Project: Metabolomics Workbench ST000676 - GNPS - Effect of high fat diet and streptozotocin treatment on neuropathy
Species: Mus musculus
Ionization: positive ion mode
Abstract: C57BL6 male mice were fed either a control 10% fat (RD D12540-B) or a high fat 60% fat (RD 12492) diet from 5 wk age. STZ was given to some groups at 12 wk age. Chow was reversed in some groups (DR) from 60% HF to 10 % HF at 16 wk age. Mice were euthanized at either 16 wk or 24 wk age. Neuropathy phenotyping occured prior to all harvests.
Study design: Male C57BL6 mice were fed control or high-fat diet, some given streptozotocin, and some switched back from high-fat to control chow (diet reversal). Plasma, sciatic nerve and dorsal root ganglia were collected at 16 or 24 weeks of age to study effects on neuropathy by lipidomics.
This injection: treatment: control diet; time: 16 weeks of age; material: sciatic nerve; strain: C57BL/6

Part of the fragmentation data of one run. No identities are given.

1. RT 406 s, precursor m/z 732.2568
* 86.0960 -> 2
* 124.9996 -> 4
* 184.0730 -> 100
* 185.0761 -> 8
* 533.5397 -> 3
* 590.5280 -> 3
* 591.5242 -> 4
* 713.5845 -> 4
* 713.6133 -> 7
* 714.6016 -> 6
* 714.6541 -> 2

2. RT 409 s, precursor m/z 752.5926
* 203.1796 -> 4
* 262.2504 -> 7
* 293.3041 -> 5
* 361.2726 -> 54
* 362.2773 -> 100
* 363.2812 -> 62
* 365.2668 -> 6
* 387.2916 -> 9
* 388.2915 -> 16
* 389.2972 -> 13
* 390.2748 -> 43
* 391.2810 -> 62
* 392.2834 -> 29
* 465.3201 -> 4
* 485.2905 -> 7
* 486.2935 -> 7
* 572.5370 -> 15
* 590.5509 -> 6
* 609.5229 -> 6
* 610.5234 -> 10
* 611.5307 -> 80
* 734.5471 -> 8

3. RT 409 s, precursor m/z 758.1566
* 184.0736 -> 100
* 185.0776 -> 5
* 740.5925 -> 2
* 755.6030 -> 7

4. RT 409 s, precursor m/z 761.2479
* 86.0977 -> 4
* 125.0002 -> 8
* 184.0729 -> 100
* 185.0754 -> 18
* 496.3392 -> 3
* 758.1568 -> 3
* 759.1625 -> 6

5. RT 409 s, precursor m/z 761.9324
* 86.0981 -> 4
* 125.0003 -> 11
* 166.0628 -> 2
* 184.0733 -> 100
* 184.8566 -> 3
* 184.9626 -> 6
* 185.0758 -> 38
* 496.3391 -> 3
* 497.3430 -> 4
* 578.5226 -> 3
* 759.1627 -> 16

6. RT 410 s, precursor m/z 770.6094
* 184.0731 -> 13
* 262.2531 -> 7
* 560.5399 -> 3
* 572.5387 -> 18
* 574.5563 -> 2
* 590.5510 -> 23
* 608.5613 -> 2
* 627.5358 -> 1
* 628.5361 -> 3
* 629.5370 -> 22
* 752.6022 -> 61
* 760.5820 -> 3
* 761.5893 -> 8
* 762.5948 -> 6
* 763.5980 -> 2
* 770.6042 -> 100

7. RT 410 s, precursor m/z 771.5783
* 184.0726 -> 24
* 262.2525 -> 5
* 263.2550 -> 4
* 561.5381 -> 3
* 572.5311 -> 3
* 573.5445 -> 18
* 575.5594 -> 3
* 577.5181 -> 3
* 590.5472 -> 5
* 591.5538 -> 25
* 599.4959 -> 7
* 609.5582 -> 2
* 628.5403 -> 3
* 629.5340 -> 2
* 630.5441 -> 9
* 723.4993 -> 12
* 753.6059 -> 75
* 760.5818 -> 100
* 761.5908 -> 9

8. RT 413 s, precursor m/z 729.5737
* 264.2683 -> 16
* 265.2718 -> 12
* 338.2779 -> 2
* 339.2867 -> 6
* 340.2925 -> 10
* 341.2964 -> 9
* 342.2980 -> 4
* 388.2622 -> 2
* 389.2652 -> 5
* 390.2678 -> 5
* 391.2733 -> 3
* 530.5295 -> 2
* 531.5333 -> 9
* 548.5390 -> 7
* 549.5419 -> 35
* 567.5552 -> 5
* 586.5294 -> 2
* 588.5349 -> 8
* 710.5911 -> 2
* 711.5967 -> 91
* 729.5663 -> 100

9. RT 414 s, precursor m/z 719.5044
* 577.5189 -> 20
* 578.5218 -> 100

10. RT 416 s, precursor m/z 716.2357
* 119.0829 -> 3
* 184.0723 -> 33
* 279.2852 -> 9
* 292.2845 -> 2
* 325.2759 -> 12
* 327.2811 -> 5
* 339.2852 -> 41
* 340.2864 -> 47
* 341.2913 -> 3
* 376.2637 -> 9
* 377.2540 -> 8
* 378.2588 -> 32
* 390.2722 -> 5
* 392.2851 -> 11
* 574.5206 -> 10
* 575.4882 -> 27
* 575.5234 -> 100
* 577.5164 -> 23
* 601.5001 -> 55
* 601.5292 -> 26
* 699.4336 -> 11

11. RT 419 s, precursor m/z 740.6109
* 164.0059 -> 13
* 236.2415 -> 7
* 250.2523 -> 17
* 252.2665 -> 7
* 264.2673 -> 30
* 265.2567 -> 11
* 281.3150 -> 10
* 339.2988 -> 11
* 361.2582 -> 4
* 361.2737 -> 5
* 361.2958 -> 4
* 362.2784 -> 22
* 363.2757 -> 7
* 363.3006 -> 4
* 378.2772 -> 16
* 379.2785 -> 6
* 379.2930 -> 6
* 402.2731 -> 8
* 548.5208 -> 8
* 548.5776 -> 5
* 560.5330 -> 82
* 562.5428 -> 15
* 562.5691 -> 9
* 577.5208 -> 27
* 577.5458 -> 7
* 578.5369 -> 21
* 578.5639 -> 12
* 578.5970 -> 5
* 585.4944 -> 15
* 585.5339 -> 71
* 599.5084 -> 100
* 604.5529 -> 9
* 625.5135 -> 30
* 625.5413 -> 7
* 697.4797 -> 38
* 723.4673 -> 4

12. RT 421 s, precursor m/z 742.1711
* 184.0691 -> 17
* 264.2607 -> 11
* 264.2783 -> 32
* 278.2843 -> 14
* 287.2279 -> 6
* 341.3090 -> 17
* 421.2669 -> 31
* 544.5237 -> 8
* 544.5500 -> 24
* 562.5643 -> 60
* 562.5820 -> 30
* 580.5613 -> 6
* 587.5308 -> 8
* 600.5251 -> 4
* 601.5126 -> 41
* 601.5355 -> 8
* 603.5154 -> 8
* 603.5428 -> 29
* 627.5393 -> 88
* 724.5851 -> 25
* 724.6116 -> 100
* 724.6389 -> 9
* 725.5197 -> 7

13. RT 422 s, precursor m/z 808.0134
* 184.0717 -> 20
* 262.2514 -> 13
* 263.2594 -> 7
* 280.2610 -> 2
* 281.2695 -> 4
* 597.5854 -> 3
* 608.5995 -> 7
* 609.5717 -> 10
* 610.5293 -> 3
* 610.5801 -> 4
* 622.5603 -> 2
* 625.5191 -> 8
* 626.5706 -> 13
* 627.5901 -> 50
* 628.5869 -> 6
* 644.5822 -> 4
* 645.5999 -> 20
* 652.5366 -> 3
* 748.5905 -> 4
* 749.5089 -> 10
* 749.5425 -> 2
* 749.5766 -> 15
* 749.6203 -> 4
* 782.5938 -> 5
* 786.6065 -> 3
* 787.5964 -> 7
* 788.6425 -> 3
* 789.6423 -> 100
* 790.6414 -> 10

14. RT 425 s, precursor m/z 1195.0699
* 289.1490 -> 4
* 588.3143 -> 2
* 614.3228 -> 2
* 937.1049 -> 2
* 1050.1897 -> 2
* 1050.6964 -> 4
* 1087.6693 -> 5
* 1120.3572 -> 2
* 1120.6945 -> 27
* 1121.0288 -> 4
* 1124.2478 -> 3
* 1139.6987 -> 4
* 1173.2557 -> 2
* 1173.7642 -> 5
* 1177.7195 -> 2
* 1178.0460 -> 6
* 1183.3918 -> 5
* 1183.7188 -> 100
* 1184.0574 -> 16
* 1189.3959 -> 12
* 1189.7272 -> 4
* 1195.0699 -> 5

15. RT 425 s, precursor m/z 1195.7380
* 289.1488 -> 4
* 1050.6742 -> 3
* 1051.1923 -> 3
* 1088.3193 -> 2
* 1088.3478 -> 3
* 1121.0370 -> 7
* 1121.3656 -> 26
* 1121.7012 -> 2
* 1140.3721 -> 5
* 1174.7754 -> 3
* 1178.7096 -> 4
* 1178.7415 -> 3
* 1184.0532 -> 14
* 1184.3845 -> 100
* 1184.7168 -> 12
* 1190.0699 -> 12
* 1195.7354 -> 5

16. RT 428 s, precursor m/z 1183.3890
* 289.1480 -> 5
* 588.3186 -> 2
* 614.3172 -> 2
* 713.3943 -> 3
* 781.4904 -> 1
* 804.4069 -> 1
* 831.0118 -> 2
* 887.5591 -> 2
* 887.5946 -> 2
* 937.1015 -> 4
* 937.1354 -> 1
* 937.6315 -> 1
* 993.6459 -> 5
* 996.5709 -> 1
* 1014.5513 -> 2
* 1015.5623 -> 2
* 1050.1995 -> 3
* 1050.7184 -> 2
* 1087.3439 -> 6
* 1087.6667 -> 2
* 1116.6072 -> 2
* 1120.3569 -> 27
* 1120.6914 -> 8
* 1123.6885 -> 3
* 1123.7167 -> 1
* 1123.7454 -> 1
* 1124.2307 -> 1
* 1139.3328 -> 1
* 1139.3804 -> 4
* 1139.6919 -> 1
* 1173.2430 -> 5
* 1173.2838 -> 2
* 1177.3649 -> 2
* 1177.6993 -> 7
* 1178.0472 -> 2
* 1183.3860 -> 100

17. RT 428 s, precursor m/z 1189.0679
* 289.1495 -> 4
* 402.2315 -> 2
* 713.3945 -> 3
* 781.5026 -> 2
* 887.5787 -> 4
* 937.1226 -> 6
* 993.6492 -> 6
* 994.1403 -> 2
* 996.5141 -> 2
* 1050.1787 -> 5
* 1087.3318 -> 8
* 1087.6678 -> 3
* 1120.3553 -> 27
* 1120.6975 -> 10
* 1123.7324 -> 4
* 1173.2792 -> 9
* 1173.7693 -> 3
* 1177.7073 -> 12
* 1178.0424 -> 3
* 1183.3824 -> 100
* 1183.7117 -> 30
* 1184.0544 -> 6
* 1189.0641 -> 9

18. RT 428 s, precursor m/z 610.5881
* 59.0632 -> 14
* 252.2701 -> 2
* 264.2678 -> 8
* 282.2758 -> 1
* 311.2571 -> 1
* 312.2675 -> 1
* 313.2637 -> 1
* 338.2703 -> 1
* 339.2779 -> 1
* 355.0815 -> 1
* 516.5004 -> 1
* 534.5251 -> 3
* 552.5260 -> 1
* 562.5563 -> 2
* 562.5772 -> 1
* 574.5535 -> 6
* 575.4937 -> 3
* 592.5624 -> 26
* 593.5042 -> 1
* 608.6579 -> 1
* 610.5872 -> 100

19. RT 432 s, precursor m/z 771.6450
* 184.0731 -> 100
* 185.0755 -> 12
* 574.5538 -> 5
* 592.5621 -> 4
* 629.5518 -> 6
* 630.5510 -> 74
* 754.6273 -> 9

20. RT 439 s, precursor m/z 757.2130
* 252.2690 -> 3
* 264.2696 -> 39
* 265.2712 -> 6
* 282.2765 -> 5
* 558.5571 -> 16
* 559.5652 -> 7
* 560.5661 -> 3
* 576.5707 -> 43
* 577.5726 -> 18
* 577.6021 -> 3
* 587.5287 -> 3
* 587.5515 -> 4
* 588.5381 -> 7
* 594.5811 -> 9
* 595.5836 -> 4
* 595.6110 -> 3
* 738.6253 -> 100
* 739.6308 -> 73
* 746.6016 -> 4

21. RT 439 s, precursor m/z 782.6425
* 184.0728 -> 11
* 262.2542 -> 2
* 264.2674 -> 22
* 282.2795 -> 2
* 584.5754 -> 12
* 599.5476 -> 5
* 602.5852 -> 48
* 620.5967 -> 14
* 640.5709 -> 2
* 641.5582 -> 40
* 723.5342 -> 7
* 764.6354 -> 100

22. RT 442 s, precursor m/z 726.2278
* 337.2637 -> 6
* 339.2839 -> 100
* 388.2594 -> 13
* 390.2763 -> 4
* 585.5395 -> 21

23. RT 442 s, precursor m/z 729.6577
* 121.1016 -> 2
* 135.1171 -> 2
* 265.2536 -> 4
* 266.2564 -> 3
* 292.3006 -> 5
* 293.3040 -> 5
* 305.2841 -> 5
* 306.2882 -> 5
* 308.2952 -> 3
* 309.2990 -> 2
* 337.2734 -> 4
* 338.2772 -> 4
* 339.2894 -> 99
* 340.2932 -> 100
* 390.2769 -> 84
* 391.2809 -> 82
* 392.2928 -> 2
* 393.2950 -> 2
* 462.2983 -> 12
* 463.3024 -> 15
* 464.3134 -> 3
* 465.3159 -> 5
* 570.5323 -> 3
* 587.5402 -> 10
* 588.5428 -> 90
* 711.5516 -> 15
* 727.2341 -> 6

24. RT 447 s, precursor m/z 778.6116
* 294.3155 -> 3
* 307.2983 -> 4
* 361.2739 -> 4
* 387.2895 -> 100
* 389.3060 -> 6
* 390.2773 -> 3
* 392.2928 -> 47
* 418.3095 -> 3
* 466.3282 -> 2
* 510.2980 -> 7
* 637.5549 -> 38
* 760.5652 -> 4

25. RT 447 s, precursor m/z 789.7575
* 86.0977 -> 4
* 124.9999 -> 9
* 184.0726 -> 100
* 184.8556 -> 3
* 184.9613 -> 6
* 185.0750 -> 39
* 524.3698 -> 4
* 525.3740 -> 6
* 606.5523 -> 3
* 787.1032 -> 23

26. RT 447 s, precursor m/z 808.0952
* 262.2537 -> 4
* 264.2683 -> 12
* 610.5904 -> 10
* 628.5984 -> 40
* 646.6118 -> 7
* 789.6299 -> 3
* 790.6559 -> 100
* 808.0938 -> 16

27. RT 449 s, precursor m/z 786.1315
* 125.0000 -> 2
* 184.0740 -> 100
* 185.0754 -> 3
* 264.2688 -> 8
* 576.5698 -> 2
* 588.5698 -> 22
* 590.5919 -> 2
* 605.5996 -> 3
* 606.5811 -> 24
* 623.6160 -> 2
* 624.5911 -> 4
* 767.6480 -> 7
* 768.6337 -> 83

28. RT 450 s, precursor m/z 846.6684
* 184.0740 -> 5
* 661.6129 -> 100
* 788.6177 -> 50

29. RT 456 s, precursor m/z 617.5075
* 143.0873 -> 2
* 171.1180 -> 2
* 189.1625 -> 2
* 199.1603 -> 2
* 203.1794 -> 3
* 222.8018 -> 1
* 222.9114 -> 3
* 227.1905 -> 3
* 249.8328 -> 1
* 250.2647 -> 1
* 264.2559 -> 3
* 265.2733 -> 4
* 269.2225 -> 2
* 269.2373 -> 3
* 287.2344 -> 16
* 287.2503 -> 2
* 313.2726 -> 35
* 313.2961 -> 2
* 361.2709 -> 5
* 533.4316 -> 3
* 599.4960 -> 1
* 599.5254 -> 8
* 617.5125 -> 100

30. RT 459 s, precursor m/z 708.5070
* 439.2034 -> 2
* 495.2635 -> 12
* 551.3280 -> 14
* 607.3926 -> 22
* 663.4485 -> 53
* 708.5073 -> 100

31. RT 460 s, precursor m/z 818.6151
* 184.0735 -> 14
* 603.5895 -> 7
* 621.5954 -> 14
* 633.5801 -> 87
* 639.6123 -> 13
* 760.5802 -> 100
* 762.5795 -> 2
* 783.6567 -> 32
* 800.6687 -> 2
* 801.6636 -> 39

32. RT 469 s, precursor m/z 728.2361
* 264.2693 -> 6
* 308.2992 -> 7
* 339.2906 -> 100
* 390.2727 -> 41
* 390.2906 -> 15
* 464.3069 -> 8
* 587.5074 -> 2
* 587.5264 -> 16
* 587.5475 -> 17

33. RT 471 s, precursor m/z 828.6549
* 184.0722 -> 13
* 264.2649 -> 3
* 265.2705 -> 3
* 618.6058 -> 2
* 628.6000 -> 3
* 629.6021 -> 7
* 630.6095 -> 21
* 631.5635 -> 3
* 631.6180 -> 4
* 632.6218 -> 2
* 646.6097 -> 2
* 647.6145 -> 7
* 648.6203 -> 41
* 666.6350 -> 27
* 768.5213 -> 13
* 793.6724 -> 12
* 809.6586 -> 3
* 810.6699 -> 100
* 811.6873 -> 8

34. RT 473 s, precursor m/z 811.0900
* 252.2683 -> 3
* 264.2690 -> 34
* 282.2797 -> 4
* 600.6082 -> 3
* 612.6080 -> 21
* 614.6208 -> 4
* 630.6182 -> 60
* 631.6218 -> 6
* 648.6287 -> 9
* 792.6699 -> 100
* 793.6744 -> 17

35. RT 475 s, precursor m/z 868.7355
* 59.0634 -> 3
* 264.2696 -> 3
* 612.6080 -> 3
* 630.6169 -> 13
* 648.6262 -> 2
* 792.6709 -> 30
* 810.6801 -> 9
* 865.9647 -> 1
* 868.7320 -> 100

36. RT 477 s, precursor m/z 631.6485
* 252.2692 -> 8
* 253.2733 -> 6
* 264.2687 -> 100
* 265.2721 -> 77
* 282.2797 -> 13
* 283.2835 -> 10
* 601.6100 -> 10
* 613.6139 -> 42
* 629.6111 -> 4

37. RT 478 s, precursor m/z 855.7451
* 184.0720 -> 44
* 185.0734 -> 5
* 264.2687 -> 14
* 612.6055 -> 10
* 612.6329 -> 4
* 630.6197 -> 34
* 630.6666 -> 3
* 648.6227 -> 10
* 675.6512 -> 10
* 693.6499 -> 25
* 712.6218 -> 5
* 792.6667 -> 100
* 793.6632 -> 4
* 793.7070 -> 4
* 795.5164 -> 4
* 796.5132 -> 6
* 796.5697 -> 4
* 796.5972 -> 6
* 810.6836 -> 74
* 820.6518 -> 4
* 820.7047 -> 3
* 837.6846 -> 3
* 838.6568 -> 3
* 838.7033 -> 3

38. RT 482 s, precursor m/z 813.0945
* 184.0726 -> 19
* 262.2519 -> 4
* 263.2549 -> 4
* 264.2627 -> 2
* 266.2828 -> 2
* 284.2942 -> 4
* 614.6136 -> 6
* 630.6156 -> 2
* 631.6163 -> 4
* 632.6303 -> 79
* 633.6364 -> 2
* 650.6420 -> 100
* 651.6462 -> 6
* 794.6754 -> 43

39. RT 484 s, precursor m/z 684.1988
* 147.0645 -> 1
* 207.0323 -> 2
* 221.0846 -> 4
* 223.0676 -> 1
* 266.9982 -> 1
* 281.0502 -> 3
* 295.1033 -> 1
* 324.9834 -> 1
* 341.0163 -> 14
* 355.0693 -> 9
* 400.9858 -> 1
* 429.0873 -> 26
* 445.1241 -> 1
* 489.0518 -> 1
* 684.1994 -> 100

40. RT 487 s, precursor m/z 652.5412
* 266.2809 -> 2
* 267.2841 -> 4
* 284.2960 -> 6
* 285.2948 -> 6
* 286.3010 -> 3
* 303.3155 -> 4
* 355.2833 -> 6
* 379.2824 -> 2
* 407.3117 -> 5
* 547.4703 -> 8
* 616.6162 -> 5
* 616.6346 -> 4
* 632.6104 -> 3
* 632.6450 -> 4
* 633.6450 -> 11
* 634.6392 -> 100
